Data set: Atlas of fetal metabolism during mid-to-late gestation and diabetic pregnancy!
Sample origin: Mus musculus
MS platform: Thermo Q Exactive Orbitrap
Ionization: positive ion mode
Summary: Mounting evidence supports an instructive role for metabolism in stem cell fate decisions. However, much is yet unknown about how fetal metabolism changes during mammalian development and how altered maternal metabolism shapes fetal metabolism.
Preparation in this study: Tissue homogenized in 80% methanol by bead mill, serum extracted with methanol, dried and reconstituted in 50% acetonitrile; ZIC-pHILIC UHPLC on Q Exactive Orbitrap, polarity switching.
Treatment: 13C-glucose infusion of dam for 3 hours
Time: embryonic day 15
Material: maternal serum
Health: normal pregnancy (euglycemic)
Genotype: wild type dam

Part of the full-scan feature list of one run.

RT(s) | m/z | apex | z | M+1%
645 | 317.046 | 1.5e4 | - | -
645 | 314.037 | 1.4e4 | - | -
645 | 424.010 | 1.3e4 | - | -
645 | 207.061 | 1.2e4 | - | -
645 | 157.028 | 9.3e3 | - | -
645 | 431.017 | 9.1e3 | - | -
645 | 273.010 | 8.7e3 | - | -
645 | 171.088 | 8.1e3 | - | -
645 | 235.003 | 7.8e3 | - | -
645 | 191.066 | 7.7e3 | - | -
645 | 164.128 | 6.8e3 | - | -
648 | 429.011 | 2.7e4 | - | -
648 | 429.024 | 2.7e4 | - | -
648 | 430.014 | 1.6e4 | - | -
648 | 430.027 | 1.3e4 | - | -
648 | 526.989 | 1.1e4 | - | -
651 | 133.113 | 5.8e4 | 1 | 11
651 | 278.011 | 3.0e4 | 1 | 32
651 | 354.006 | 2.2e4 | 1 | 33
651 | 539.119 | 1.7e4 | - | -
651 | 293.989 | 6.1e3 | - | -
651 | 146.117 | 5.4e3 | - | -
655 | 133.057 | 6.5e4 | - | -
655 | 236.998 | 6.0e4 | 1 | 28
655 | 133.091 | 3.7e4 | - | -
655 | 347.105 | 2.9e4 | 1 | 36
655 | 213.120 | 2.5e4 | - | -
655 | 133.104 | 1.5e4 | - | -
655 | 252.971 | 1.3e4 | - | -
655 | 445.069 | 1.2e4 | - | -
655 | 348.095 | 1.2e4 | - | -
655 | 116.066 | 7.9e3 | - | -
655 | 363.070 | 5.9e3 | - | -
655 | 375.987 | 5.2e3 | - | -
658 | 344.184 | 5.2e4 | - | -
658 | 177.087 | 4.3e4 | - | -
658 | 136.107 | 3.5e4 | - | -
658 | 347.092 | 2.9e4 | - | -
658 | 265.186 | 2.7e4 | - | -
658 | 70.066 | 2.1e4 | - | -
658 | 369.074 | 1.3e4 | - | -
658 | 357.248 | 1.1e4 | - | -
658 | 137.110 | 7.1e3 | - | -
658 | 145.097 | 6.8e3 | - | -
658 | 239.148 | 5.9e3 | - | -
658 | 117.102 | 5.9e3 | - | -
658 | 119.081 | 5.5e3 | - | -
661 | 155.079 | 2.1e5 | 1 | 8
661 | 163.107 | 5.1e4 | - | -
661 | 133.056 | 5.0e4 | - | -
661 | 177.061 | 3.2e4 | - | -
661 | 133.076 | 2.2e4 | - | -
661 | 196.093 | 2.1e4 | - | -
661 | 171.053 | 1.7e4 | - | -
661 | 133.090 | 1.4e4 | - | -
661 | 253.096 | 1.4e4 | - | -
661 | 133.118 | 1.4e4 | - | -
661 | 253.055 | 1.2e4 | - | -
661 | 116.057 | 1.2e4 | - | -
661 | 275.036 | 1.0e4 | - | -
661 | 133.105 | 8.5e3 | - | -
661 | 252.062 | 7.1e3 | - | -
661 | 188.175 | 6.1e3 | - | -
661 | 217.053 | 5.7e3 | - | -
661 | 211.074 | 5.5e3 | - | -
665 | 133.079 | 4.1e4 | - | -
665 | 133.137 | 3.8e4 | - | -
665 | 195.059 | 1.3e4 | - | -
665 | 133.107 | 1.1e4 | - | -
665 | 133.086 | 1.0e4 | - | -
665 | 253.043 | 6.1e3 | - | -
668 | 334.974 | 7.8e3 | - | -
668 | 108.081 | 4.1e3 | - | -
672 | 212.011 | 1.8e4 | - | -
672 | 218.149 | 8.3e3 | - | -
672 | 258.980 | 6.5e3 | - | -
672 | 289.150 | 4.4e3 | - | -
676 | 189.134 | 2.0e5 | 1 | 7
676 | 161.073 | 4.5e4 | - | -
676 | 299.993 | 7.0e3 | - | -
676 | 153.091 | 6.6e3 | - | -
676 | 113.060 | 5.2e3 | - | -
679 | 161.182 | 5.7e4 | - | -
679 | 161.149 | 4.8e4 | - | -
679 | 161.105 | 4.7e4 | - | -
679 | 161.121 | 3.6e4 | - | -
679 | 281.086 | 3.3e4 | - | -
679 | 161.123 | 3.1e4 | - | -
679 | 161.156 | 1.3e4 | - | -
679 | 375.136 | 1.1e4 | - | -
679 | 199.084 | 8.2e3 | - | -
679 | 375.124 | 7.8e3 | - | -
679 | 359.063 | 6.4e3 | - | -
679 | 309.094 | 6.3e3 | - | -
679 | 342.169 | 5.0e3 | - | -
679 | 274.273 | 4.7e3 | - | -
679 | 151.086 | 3.8e3 | - | -
683 | 183.110 | 1.6e5 | 1 | 7
683 | 205.092 | 4.7e4 | - | -
683 | 372.215 | 4.0e4 | 1 | 19
683 | 162.125 | 3.7e4 | - | -
683 | 144.102 | 2.6e4 | - | -
683 | 223.090 | 2.0e4 | - | -
683 | 265.150 | 1.6e4 | - | -
683 | 205.118 | 1.6e4 | - | -
683 | 303.068 | 1.4e4 | - | -
683 | 281.128 | 1.3e4 | - | -
683 | 224.123 | 1.0e4 | - | -
683 | 240.101 | 9.7e3 | - | -
683 | 280.094 | 8.1e3 | - | -
683 | 303.056 | 8.0e3 | - | -
683 | 354.035 | 7.1e3 | - | -
683 | 188.139 | 6.9e3 | - | -
683 | 322.100 | 6.6e3 | - | -
683 | 164.136 | 6.2e3 | - | -
683 | 212.137 | 5.7e3 | - | -
683 | 221.066 | 5.2e3 | - | -
683 | 263.082 | 4.7e3 | - | -
683 | 180.102 | 4.1e3 | - | -
686 | 161.151 | 5.2e4 | - | -
686 | 165.067 | 1.6e4 | - | -
686 | 163.032 | 1.1e4 | - | -
686 | 116.107 | 9.8e3 | - | -
686 | 240.924 | 9.4e3 | - | -
686 | 398.212 | 8.2e3 | - | -
686 | 198.001 | 7.2e3 | - | -
686 | 245.084 | 6.3e3 | - | -
686 | 239.932 | 6.2e3 | - | -
686 | 203.052 | 6.0e3 | - | -
686 | 183.102 | 5.8e3 | - | -
686 | 198.112 | 5.2e3 | - | -
686 | 353.026 | 5.1e3 | - | -
686 | 200.201 | 5.0e3 | - | -
686 | 117.070 | 4.8e3 | - | -
686 | 181.122 | 4.8e3 | - | -
686 | 330.072 | 4.4e3 | - | -
686 | 127.112 | 4.0e3 | - | -
690 | 161.107 | 3.5e4 | - | -
690 | 250.037 | 2.5e4 | - | -
690 | 166.064 | 1.9e4 | - | -
690 | 201.972 | 1.8e4 | - | -
690 | 197.016 | 1.3e4 | - | -
690 | 198.943 | 1.1e4 | - | -
690 | 332.054 | 8.9e3 | - | -
690 | 260.010 | 8.0e3 | - | -
690 | 202.068 | 7.9e3 | - | -
690 | 236.073 | 6.9e3 | - | -
690 | 165.070 | 6.8e3 | - | -
690 | 221.017 | 6.7e3 | - | -
690 | 177.102 | 6.5e3 | - | -
690 | 280.983 | 6.3e3 | - | -
690 | 189.113 | 6.2e3 | - | -
690 | 244.033 | 5.9e3 | - | -
690 | 157.170 | 5.5e3 | - | -
690 | 253.179 | 5.0e3 | - | -
690 | 200.128 | 4.9e3 | - | -
690 | 262.143 | 4.8e3 | - | -
690 | 278.211 | 4.7e3 | - | -
690 | 197.153 | 4.7e3 | - | -
690 | 216.066 | 4.1e3 | - | -
690 | 247.979 | 4.1e3 | - | -
693 | 203.006 | 4.5e4 | - | -
693 | 141.051 | 4.3e4 | 1 | 17
693 | 164.930 | 2.8e4 | - | -
693 | 218.984 | 2.5e4 | - | -
693 | 193.094 | 2.3e4 | - | -
693 | 137.984 | 2.0e4 | - | -
693 | 220.925 | 1.9e4 | - | -
693 | 261.120 | 1.4e4 | - | -
693 | 223.954 | 1.4e4 | - | -
693 | 242.999 | 1.4e4 | - | -
693 | 158.922 | 1.1e4 | - | -
693 | 203.955 | 1.1e4 | - | -
693 | 203.150 | 1.0e4 | - | -
693 | 266.966 | 9.5e3 | - | -
693 | 197.008 | 9.0e3 | - | -
693 | 180.061 | 8.1e3 | - | -
693 | 297.960 | 7.9e3 | - | -
693 | 291.068 | 7.8e3 | - | -
693 | 319.160 | 7.2e3 | - | -
693 | 212.081 | 7.1e3 | - | -
693 | 205.004 | 7.1e3 | - | -
693 | 262.906 | 7.0e3 | - | -
693 | 253.950 | 6.4e3 | - | -
693 | 219.983 | 6.4e3 | - | -
693 | 290.034 | 6.3e3 | - | -
693 | 144.138 | 6.2e3 | - | -
693 | 180.904 | 6.1e3 | - | -
693 | 186.112 | 6.0e3 | - | -
693 | 391.959 | 5.9e3 | - | -
693 | 274.993 | 5.8e3 | - | -
693 | 300.983 | 5.4e3 | - | -
693 | 163.075 | 5.3e3 | - | -
693 | 300.891 | 5.1e3 | - | -
693 | 346.981 | 4.9e3 | - | -
693 | 273.959 | 4.8e3 | - | -
693 | 142.938 | 4.7e3 | - | -
693 | 375.937 | 4.7e3 | - | -
693 | 250.994 | 4.7e3 | - | -
693 | 160.076 | 4.3e3 | - | -
